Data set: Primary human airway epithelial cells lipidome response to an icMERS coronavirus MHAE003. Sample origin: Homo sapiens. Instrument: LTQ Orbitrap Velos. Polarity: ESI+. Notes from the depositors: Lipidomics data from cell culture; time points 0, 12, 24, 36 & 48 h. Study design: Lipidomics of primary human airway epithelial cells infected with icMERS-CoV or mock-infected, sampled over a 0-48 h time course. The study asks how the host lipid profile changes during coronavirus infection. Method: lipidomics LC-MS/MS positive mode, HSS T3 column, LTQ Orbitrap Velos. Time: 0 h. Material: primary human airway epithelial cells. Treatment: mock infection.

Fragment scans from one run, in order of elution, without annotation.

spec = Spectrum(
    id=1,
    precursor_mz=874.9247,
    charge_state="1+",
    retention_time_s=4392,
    peaks={576.8484: 4, 802.1910: 4, 820.0898: 4, 823.1345: 12, 840.3412: 7, 841.1736: 100, 857.3098: 9, 858.2339: 16, 859.1902: 33}
)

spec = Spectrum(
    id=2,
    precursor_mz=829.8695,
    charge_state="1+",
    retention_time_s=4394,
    peaks={703.9729: 4, 732.0321: 5, 770.1204: 5, 772.1160: 25, 773.0884: 13, 774.0715: 12, 780.1372: 11, 788.1818: 7, 794.1025: 14, 798.1759: 13, 812.0966: 100, 813.1542: 13}
)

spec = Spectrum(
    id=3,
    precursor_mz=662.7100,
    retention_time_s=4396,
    peaks={644.9484: 100, 645.9419: 32}
)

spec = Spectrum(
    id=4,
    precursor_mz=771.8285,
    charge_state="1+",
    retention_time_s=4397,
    peaks={463.6894: 9, 502.7837: 7, 505.7393: 8, 519.8236: 8, 547.7827: 9, 575.8783: 7, 589.8469: 10, 603.9119: 8, 630.7979: 10, 631.9811: 10, 645.9626: 10, 659.9225: 9, 673.9860: 8, 687.9916: 8, 702.0759: 10, 713.9558: 8, 716.0504: 10, 754.0479: 100}
)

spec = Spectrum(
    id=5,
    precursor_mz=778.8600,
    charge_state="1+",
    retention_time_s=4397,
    peaks={203.1363: 11, 272.2950: 12, 273.2989: 13, 282.3117: 10, 300.3249: 65, 301.3294: 36, 338.3784: 19, 352.3940: 11, 353.3991: 22, 356.3877: 80, 357.3907: 41, 358.3919: 10, 391.3093: 9, 521.5859: 12, 680.7032: 100, 681.7099: 36, 759.8501: 22, 760.8481: 14}
)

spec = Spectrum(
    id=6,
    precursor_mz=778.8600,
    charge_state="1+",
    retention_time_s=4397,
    peaks={478.7752: 5, 479.7649: 3, 580.8503: 4, 681.0510: 8, 682.0981: 5, 718.8885: 5, 722.0801: 3, 742.8728: 3, 743.9136: 20, 760.1836: 22, 761.1542: 57, 762.0576: 100}
)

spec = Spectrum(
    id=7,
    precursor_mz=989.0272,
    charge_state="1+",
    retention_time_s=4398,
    peaks={603.7186: 16, 604.7827: 36, 605.8270: 38, 632.8342: 13, 633.8266: 12, 659.8724: 9, 660.8878: 16, 661.8685: 18, 687.9340: 21, 688.9110: 77, 689.8927: 100, 717.9143: 8, 926.2928: 9, 934.1779: 8, 954.2540: 17, 970.3728: 16, 971.3273: 48, 972.2771: 100}
)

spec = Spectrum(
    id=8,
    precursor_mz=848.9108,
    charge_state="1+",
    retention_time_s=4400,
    peaks={201.2548: 6, 595.8794: 8, 596.8583: 6, 814.0806: 5, 830.1996: 5, 831.2778: 14, 832.1470: 100}
)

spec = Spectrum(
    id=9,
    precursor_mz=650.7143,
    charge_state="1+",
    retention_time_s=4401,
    peaks={604.9643: 16, 620.9745: 9, 632.9535: 100, 633.9868: 49}
)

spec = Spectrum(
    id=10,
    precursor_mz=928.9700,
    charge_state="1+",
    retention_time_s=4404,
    peaks={853.2334: 3, 855.2946: 5, 871.0768: 4, 872.2211: 20, 873.1523: 19, 883.2997: 4, 887.3912: 3, 892.3074: 3, 893.2866: 8, 894.2343: 16, 897.2584: 3, 910.3348: 19, 911.2404: 87, 912.2065: 100}
)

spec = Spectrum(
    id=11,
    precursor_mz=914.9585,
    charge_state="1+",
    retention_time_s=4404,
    peaks={630.9136: 3, 857.2665: 3, 858.1981: 4, 859.2312: 9, 879.2614: 9, 880.2600: 7, 896.2424: 15, 897.2504: 100, 898.3209: 21}
)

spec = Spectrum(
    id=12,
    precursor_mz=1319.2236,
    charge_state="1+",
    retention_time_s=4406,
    peaks={429.3956: 8, 680.9824: 15, 681.8890: 20, 687.8048: 9, 707.6417: 14, 708.8911: 77, 709.9366: 100, 737.7053: 13, 858.1033: 8, 1104.6187: 11, 1174.7903: 9, 1206.6019: 9, 1215.5898: 8, 1260.7157: 27, 1261.5878: 9, 1302.0149: 38, 1302.7566: 49, 1304.6436: 8}
)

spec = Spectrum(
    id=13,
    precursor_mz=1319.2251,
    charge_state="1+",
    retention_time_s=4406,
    peaks={627.0430: 7, 638.9637: 4, 680.8682: 6, 694.7596: 5, 708.8102: 100, 710.8030: 4, 729.8743: 6, 732.6548: 4, 734.8148: 6, 736.9712: 6, 910.3815: 4, 1205.0341: 4, 1232.6744: 4, 1243.5320: 4, 1259.6222: 7, 1265.5900: 4, 1300.6393: 21, 1301.6134: 33}
)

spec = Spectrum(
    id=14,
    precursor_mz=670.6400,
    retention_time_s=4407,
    peaks={481.7958: 5, 482.6692: 3, 495.4649: 3, 511.7154: 3, 525.8677: 7, 539.7093: 8, 552.8445: 30, 553.8160: 100, 555.3775: 4, 567.9246: 5, 609.3868: 4, 612.6506: 4, 634.8321: 4, 651.9670: 12, 652.8133: 44, 653.7513: 35}
)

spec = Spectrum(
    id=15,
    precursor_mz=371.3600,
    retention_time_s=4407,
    peaks={116.9677: 6, 148.1202: 1, 162.1354: 2, 195.0355: 39, 260.2455: 1, 261.2478: 1, 268.9491: 2, 310.9961: 2, 329.0074: 2, 353.0420: 1, 353.3936: 1, 371.3570: 100}
)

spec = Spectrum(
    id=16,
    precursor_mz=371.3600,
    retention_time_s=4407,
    peaks={135.1461: 45, 147.0746: 27, 148.1043: 53, 161.1705: 63, 162.1006: 47, 163.1504: 31, 195.1779: 23, 230.2432: 62, 246.3040: 34, 258.3135: 54, 259.3005: 76, 329.1465: 100, 352.6852: 70}
)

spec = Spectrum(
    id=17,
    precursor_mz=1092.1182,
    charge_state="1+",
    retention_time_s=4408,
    peaks={123.1161: 11, 157.9316: 9, 184.0743: 10, 223.2425: 9, 240.8968: 10, 282.1363: 8, 299.3720: 11, 347.1750: 11, 416.6962: 10, 658.8787: 12, 686.1017: 9, 762.5325: 10, 779.3310: 11, 884.6624: 9, 1075.0776: 10, 1092.1194: 100}
)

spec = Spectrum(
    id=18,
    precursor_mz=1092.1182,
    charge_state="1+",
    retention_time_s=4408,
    peaks={978.2056: 3, 991.4525: 4, 992.4758: 4, 1006.2975: 5, 1018.3234: 4, 1031.4078: 4, 1033.3496: 8, 1034.3993: 6, 1035.4214: 8, 1037.4281: 7, 1038.3794: 4, 1047.6508: 7, 1049.2233: 4, 1057.5975: 7, 1058.5293: 4, 1074.4303: 28, 1075.4873: 100, 1076.4515: 17}
)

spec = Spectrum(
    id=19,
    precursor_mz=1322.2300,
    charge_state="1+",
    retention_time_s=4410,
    peaks={680.9683: 26, 695.8605: 25, 708.8530: 82, 709.8890: 59, 711.7592: 37, 734.8584: 20, 735.9319: 66, 736.7375: 48, 737.8726: 94, 1043.0760: 21, 1055.9917: 24, 1209.4933: 21, 1234.7710: 23, 1262.7041: 81, 1286.9005: 40, 1303.6624: 53, 1304.6361: 100, 1305.5854: 35}
)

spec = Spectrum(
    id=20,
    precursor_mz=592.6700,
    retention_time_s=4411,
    peaks={574.8568: 100}
)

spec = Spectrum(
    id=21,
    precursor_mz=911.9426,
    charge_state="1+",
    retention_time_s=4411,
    peaks={449.6635: 3, 824.1698: 3, 838.2759: 3, 852.1509: 6, 854.1957: 10, 856.1864: 5, 866.3130: 3, 868.2876: 3, 870.2646: 4, 876.2793: 11, 882.2666: 3, 893.2646: 11, 894.2421: 100, 895.1160: 7}
)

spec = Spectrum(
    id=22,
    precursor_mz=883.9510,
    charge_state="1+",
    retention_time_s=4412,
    peaks={782.1392: 3, 826.1947: 3, 827.2155: 4, 828.1290: 6, 848.1669: 6, 852.2085: 5, 865.2041: 10, 866.1833: 100, 867.1296: 5}
)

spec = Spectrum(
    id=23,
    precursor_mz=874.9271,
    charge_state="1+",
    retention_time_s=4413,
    peaks={575.7164: 6, 689.8893: 3, 801.2307: 4, 822.1294: 12, 839.2826: 7, 840.1515: 100, 856.2904: 6, 857.1932: 31, 858.1412: 51}
)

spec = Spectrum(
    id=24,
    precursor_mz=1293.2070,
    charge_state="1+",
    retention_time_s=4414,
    peaks={121.0570: 5, 325.1553: 6, 374.0366: 5, 505.1674: 5, 597.7618: 5, 620.0847: 7, 666.5556: 8, 680.5721: 35, 706.5829: 14, 708.6041: 100, 820.8430: 6, 851.3699: 5, 1039.1912: 5, 1042.9575: 6, 1153.0664: 6, 1262.5931: 8, 1262.9884: 6, 1268.5703: 14}
)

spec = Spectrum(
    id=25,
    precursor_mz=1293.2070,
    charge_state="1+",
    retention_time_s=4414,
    peaks={652.8852: 6, 680.8730: 36, 694.9617: 4, 706.8214: 23, 708.8621: 100, 709.6531: 7, 736.9769: 11, 1042.0071: 4, 1147.6208: 5, 1161.4951: 4, 1233.6289: 5, 1234.7051: 3, 1235.6840: 4, 1247.6534: 4, 1256.3456: 3, 1274.7260: 8, 1275.6753: 23, 1276.7792: 4}
)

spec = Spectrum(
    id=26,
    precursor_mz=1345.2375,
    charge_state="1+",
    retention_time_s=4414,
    peaks={640.0866: 10, 680.0868: 7, 709.9575: 7, 734.8047: 7, 737.0576: 15, 742.0634: 13, 766.2371: 8, 785.8970: 16, 1234.6049: 7, 1258.1394: 9, 1286.5822: 18, 1287.9360: 8, 1288.8053: 9, 1295.2289: 10, 1310.8290: 12, 1317.6011: 9, 1327.7439: 14, 1328.7974: 100}
)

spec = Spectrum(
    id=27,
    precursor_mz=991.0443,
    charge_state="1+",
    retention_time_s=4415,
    peaks={149.1339: 13, 173.0951: 34, 186.1978: 11, 203.8144: 13, 216.1526: 13, 280.1815: 11, 397.2287: 11, 423.1364: 12, 529.9500: 13, 540.2064: 12, 614.9999: 12, 663.7748: 14, 748.7560: 14, 865.6520: 12, 934.8170: 100, 965.5695: 14, 981.9581: 14}
)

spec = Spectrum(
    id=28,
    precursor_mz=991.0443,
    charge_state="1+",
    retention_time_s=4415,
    peaks={578.8938: 4, 635.2657: 5, 709.9587: 5, 734.1289: 5, 735.2008: 8, 739.0874: 5, 865.1471: 6, 931.1934: 9, 934.2617: 14, 935.1218: 100, 936.0648: 5, 938.3636: 9, 955.4752: 8, 956.3336: 14, 963.3656: 7, 972.4812: 16, 973.3523: 93, 974.3560: 16}
)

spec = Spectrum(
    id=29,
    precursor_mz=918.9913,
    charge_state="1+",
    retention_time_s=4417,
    peaks={550.7952: 20, 578.8225: 6, 606.8962: 20, 667.5748: 9, 856.2415: 6, 858.2145: 8, 859.1810: 7, 861.0936: 6, 863.1309: 10, 866.2715: 11, 871.3159: 7, 872.2839: 6, 883.3550: 15, 884.2404: 100, 886.3383: 6, 900.3115: 47, 901.2388: 95, 902.1956: 84}
)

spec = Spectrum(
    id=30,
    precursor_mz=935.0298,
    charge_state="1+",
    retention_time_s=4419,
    peaks={880.1862: 4, 899.2317: 9, 900.2026: 10, 916.4456: 5, 917.3098: 100, 918.3724: 4}
)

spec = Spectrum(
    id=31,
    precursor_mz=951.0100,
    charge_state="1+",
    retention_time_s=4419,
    peaks={580.8721: 14, 581.8883: 9, 614.8108: 7, 649.9348: 9, 678.0031: 17, 819.1549: 10, 820.2032: 62, 866.2563: 8, 892.3505: 7, 893.2350: 10, 894.1624: 16, 895.1636: 29, 898.4185: 6, 917.2085: 9, 932.3291: 61, 933.3185: 100, 934.3236: 17, 935.0537: 9}
)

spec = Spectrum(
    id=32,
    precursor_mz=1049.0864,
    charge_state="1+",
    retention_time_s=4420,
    peaks={937.1903: 11, 948.2930: 4, 992.3098: 12, 993.2363: 100, 994.0498: 3, 1030.4604: 9, 1031.3823: 21}
)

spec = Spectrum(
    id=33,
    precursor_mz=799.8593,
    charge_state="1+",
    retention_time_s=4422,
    peaks={421.5077: 7, 477.7735: 6, 505.7982: 7, 533.7357: 8, 547.5968: 13, 559.8695: 7, 561.8524: 6, 575.8039: 7, 589.8350: 11, 603.9194: 9, 631.9381: 7, 659.9454: 7, 673.8840: 11, 687.9514: 8, 716.0112: 6, 744.0856: 8, 782.0564: 100, 783.0170: 9}
)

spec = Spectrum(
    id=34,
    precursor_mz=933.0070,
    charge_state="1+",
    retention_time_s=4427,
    peaks={95.0851: 9, 97.1010: 7, 109.1016: 7, 111.1164: 7, 123.1165: 9, 135.0802: 8, 217.1224: 7, 422.5054: 6, 578.6220: 8, 579.6302: 6, 607.6552: 8, 646.7133: 6, 664.7215: 7, 694.2429: 5, 877.7400: 6, 914.9733: 8, 916.0136: 15, 933.0024: 100}
)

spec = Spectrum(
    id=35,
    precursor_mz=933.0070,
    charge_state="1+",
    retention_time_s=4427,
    peaks={550.9141: 4, 578.9072: 11, 579.8903: 7, 606.8617: 18, 607.9121: 8, 636.0330: 4, 803.1724: 5, 857.2800: 5, 863.8834: 4, 876.1593: 9, 878.2218: 11, 879.1895: 7, 881.2637: 27, 898.1616: 5, 899.2791: 77, 915.3199: 19, 916.3220: 67, 917.2567: 100}
)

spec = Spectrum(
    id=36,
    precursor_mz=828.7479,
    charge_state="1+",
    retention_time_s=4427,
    peaks={558.6996: 4, 560.7668: 6, 576.7737: 6, 592.8680: 17, 609.1430: 6, 687.9739: 5, 689.0951: 6, 703.0160: 4, 769.0537: 8, 771.2091: 19, 787.2506: 9, 793.1699: 8, 794.0940: 7, 799.1809: 8, 801.2506: 5, 810.1843: 18, 811.1256: 100, 812.1163: 25}
)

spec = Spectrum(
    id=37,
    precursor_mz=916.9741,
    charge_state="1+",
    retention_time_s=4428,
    peaks={538.7893: 3, 844.1902: 5, 865.1926: 9, 882.4996: 7, 883.2145: 100, 899.2266: 13, 900.2861: 27, 901.2087: 29}
)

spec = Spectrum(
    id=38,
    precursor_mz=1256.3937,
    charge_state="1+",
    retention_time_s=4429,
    peaks={652.7905: 33, 667.8224: 9, 669.9570: 14, 680.8499: 15, 681.8843: 13, 694.8759: 77, 695.8442: 88, 696.7878: 9, 1066.4216: 9, 1124.5173: 18, 1140.3881: 9, 1144.5454: 10, 1169.0049: 9, 1178.5060: 9, 1182.6354: 30, 1196.5906: 100, 1200.6051: 74, 1238.5491: 77}
)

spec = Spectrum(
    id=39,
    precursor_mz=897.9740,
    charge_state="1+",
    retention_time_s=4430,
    peaks={646.0101: 4, 772.1737: 6, 782.1206: 4, 814.1414: 4, 822.0835: 4, 824.2554: 4, 838.2543: 6, 839.6465: 4, 840.2888: 15, 841.1725: 5, 842.1531: 5, 854.2255: 4, 856.1586: 17, 862.1763: 9, 868.2537: 4, 879.3707: 22, 880.2319: 100, 881.1874: 9}
)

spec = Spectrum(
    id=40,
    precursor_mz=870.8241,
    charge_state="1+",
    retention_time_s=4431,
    peaks={664.9579: 7, 685.7144: 12, 745.1902: 8, 773.2306: 7, 787.0267: 8, 795.1523: 6, 811.1027: 6, 812.3529: 6, 813.1094: 19, 814.1643: 9, 815.1342: 8, 829.2181: 8, 835.1975: 5, 839.2606: 10, 842.2565: 7, 852.2786: 29, 853.1841: 100, 854.1573: 18}
)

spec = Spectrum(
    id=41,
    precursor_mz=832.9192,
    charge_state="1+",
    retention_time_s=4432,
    peaks={355.1575: 8, 520.8210: 12, 548.8353: 9, 566.8462: 10, 576.8535: 15, 590.8889: 8, 803.1727: 12, 814.2192: 6, 815.1740: 100, 816.1310: 59}
)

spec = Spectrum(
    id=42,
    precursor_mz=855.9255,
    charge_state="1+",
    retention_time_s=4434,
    peaks={477.7690: 5, 519.8499: 4, 561.7933: 4, 589.8782: 4, 702.0344: 4, 716.0997: 4, 730.0651: 7, 772.0760: 8, 786.0643: 3, 795.1787: 5, 796.1622: 4, 798.1249: 60, 799.1602: 5, 800.0946: 5, 814.1511: 17, 820.2045: 7, 838.1136: 100, 839.1113: 13}
)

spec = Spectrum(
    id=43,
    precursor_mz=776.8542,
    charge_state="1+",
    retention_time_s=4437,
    peaks={216.2317: 1, 254.2831: 1, 268.2993: 4, 272.2942: 15, 282.3148: 3, 296.3304: 7, 300.3252: 28, 328.3570: 1, 356.3877: 2, 758.8473: 5, 776.8572: 100}
)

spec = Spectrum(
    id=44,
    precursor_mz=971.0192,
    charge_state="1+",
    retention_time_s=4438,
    peaks={895.2554: 4, 911.1735: 6, 913.4174: 9, 914.3367: 25, 915.2495: 27, 929.3082: 4, 935.4138: 8, 936.3446: 15, 938.3009: 5, 952.3320: 27, 953.2657: 100, 954.2642: 89}
)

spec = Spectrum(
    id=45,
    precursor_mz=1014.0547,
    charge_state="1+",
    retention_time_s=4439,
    peaks={575.7901: 7, 603.7242: 21, 629.7043: 10, 631.7402: 7, 659.7386: 18, 687.9236: 28, 689.9192: 14, 715.9019: 56, 717.8732: 7, 741.8419: 5, 743.9777: 12, 955.2115: 7, 958.2803: 8, 959.2010: 28, 979.3169: 5, 980.3007: 7, 997.2745: 100, 998.2539: 50}
)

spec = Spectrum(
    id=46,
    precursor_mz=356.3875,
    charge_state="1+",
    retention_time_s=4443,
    peaks={167.0888: 26, 168.0856: 28, 172.2112: 26, 174.8171: 43, 178.1495: 37, 199.2290: 43, 224.2447: 30, 244.2905: 27, 253.2809: 24, 256.2848: 43, 259.0912: 25, 269.2356: 27, 311.2818: 27, 314.2796: 60, 326.3572: 36, 337.3734: 28, 340.3498: 100, 347.8928: 27}
)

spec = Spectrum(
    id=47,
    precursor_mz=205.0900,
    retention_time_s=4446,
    peaks={117.9677: 3, 145.1008: 9, 148.1567: 16, 149.1192: 100, 150.0243: 14, 160.1911: 6, 161.9892: 5, 163.9991: 14, 177.2095: 16, 187.2075: 34}
)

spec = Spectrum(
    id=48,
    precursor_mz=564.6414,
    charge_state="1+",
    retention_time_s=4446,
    peaks={284.3309: 1, 356.3885: 1, 564.6434: 100}
)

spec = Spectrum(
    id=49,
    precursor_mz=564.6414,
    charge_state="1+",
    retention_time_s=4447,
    peaks={546.7720: 38, 547.5797: 100}
)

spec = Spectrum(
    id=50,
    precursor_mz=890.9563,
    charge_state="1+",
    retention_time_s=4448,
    peaks={201.1469: 5, 316.3783: 3, 606.9313: 4, 856.2161: 9, 872.2769: 10, 873.2278: 27, 874.1871: 100}
)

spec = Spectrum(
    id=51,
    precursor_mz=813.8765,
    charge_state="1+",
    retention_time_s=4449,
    peaks={184.0883: 32, 505.7680: 6, 531.8556: 16, 533.7250: 7, 561.9050: 6, 603.9283: 6, 631.9531: 7, 645.9725: 8, 659.9547: 9, 674.0504: 6, 702.0068: 7, 716.0151: 9, 730.0682: 8, 744.1078: 6, 755.9836: 8, 758.0852: 13, 796.1063: 100, 796.9697: 6}
)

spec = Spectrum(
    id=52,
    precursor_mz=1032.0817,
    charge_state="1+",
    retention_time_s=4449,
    peaks={106.9140: 6, 123.1163: 11, 149.0590: 11, 173.0966: 17, 183.1171: 7, 184.0731: 59, 194.8805: 6, 233.9626: 6, 297.3150: 5, 575.0303: 6, 761.5425: 6, 976.8707: 42, 1010.5984: 6, 1015.1072: 15, 1032.0956: 100}
)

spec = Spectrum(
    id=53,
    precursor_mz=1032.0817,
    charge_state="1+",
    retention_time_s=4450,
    peaks={776.1790: 12, 777.0796: 9, 780.9927: 7, 963.4139: 12, 973.0490: 7, 975.1251: 7, 976.1805: 7, 977.1646: 75, 980.4733: 11, 984.2036: 14, 989.2961: 7, 997.4847: 7, 998.4147: 40, 1000.0981: 61, 1005.4514: 9, 1014.6747: 22, 1015.4113: 100, 1016.3093: 29}
)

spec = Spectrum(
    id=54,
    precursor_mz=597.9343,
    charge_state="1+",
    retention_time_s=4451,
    peaks={156.1960: 14, 315.9862: 10, 387.7445: 14, 442.3991: 27, 443.5148: 14, 483.6763: 18, 513.5787: 13, 525.3257: 27, 537.5430: 15, 539.5676: 15, 540.5883: 25, 541.7497: 28, 555.6246: 14, 566.6622: 18, 569.3022: 15, 579.6520: 81, 580.6724: 100, 581.6590: 32}
)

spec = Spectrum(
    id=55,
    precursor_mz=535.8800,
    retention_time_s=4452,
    peaks={149.0446: 39, 167.0553: 14, 221.0810: 6, 223.0621: 14, 281.0506: 50, 284.3315: 8, 285.3339: 10, 296.3296: 5, 299.0610: 100, 320.9211: 10, 344.9778: 10, 358.8362: 5, 359.0266: 17, 415.0340: 50, 417.8565: 33, 451.8586: 7, 476.7637: 6, 476.8685: 57}
)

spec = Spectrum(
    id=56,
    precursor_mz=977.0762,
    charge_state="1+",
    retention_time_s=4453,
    peaks={941.3542: 9, 942.2681: 9, 958.4324: 5, 959.3319: 100, 960.2952: 4}
)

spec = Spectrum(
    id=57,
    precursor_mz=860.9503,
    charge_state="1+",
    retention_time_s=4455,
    peaks={538.9138: 6, 548.8401: 7, 576.9730: 6, 578.9204: 5, 590.9626: 4, 594.9355: 8, 604.9252: 4, 800.8988: 4, 842.3484: 10, 843.2632: 87, 844.1686: 100}
)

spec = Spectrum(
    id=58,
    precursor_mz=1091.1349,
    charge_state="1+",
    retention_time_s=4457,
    peaks={978.2748: 3, 979.2473: 12, 990.4070: 6, 1008.5529: 4, 1034.3108: 12, 1035.2765: 100, 1036.0950: 6, 1072.4574: 7, 1073.4502: 15}
)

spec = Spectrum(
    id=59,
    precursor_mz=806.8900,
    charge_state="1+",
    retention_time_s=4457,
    peaks={272.2943: 2, 273.2974: 1, 282.3150: 2, 283.3183: 2, 296.3305: 5, 297.3340: 5, 298.3369: 1, 300.3253: 21, 301.3287: 19, 302.3318: 4, 328.3574: 1, 329.3598: 1, 357.3908: 1, 787.8806: 1, 788.8839: 4, 806.8953: 100}
)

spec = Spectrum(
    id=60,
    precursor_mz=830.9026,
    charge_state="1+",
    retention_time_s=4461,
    peaks={184.0952: 7, 594.9183: 14, 689.9784: 6, 771.1886: 6, 773.0493: 6, 774.1509: 4, 795.2346: 8, 796.2191: 5, 813.1332: 100, 814.1338: 68}
)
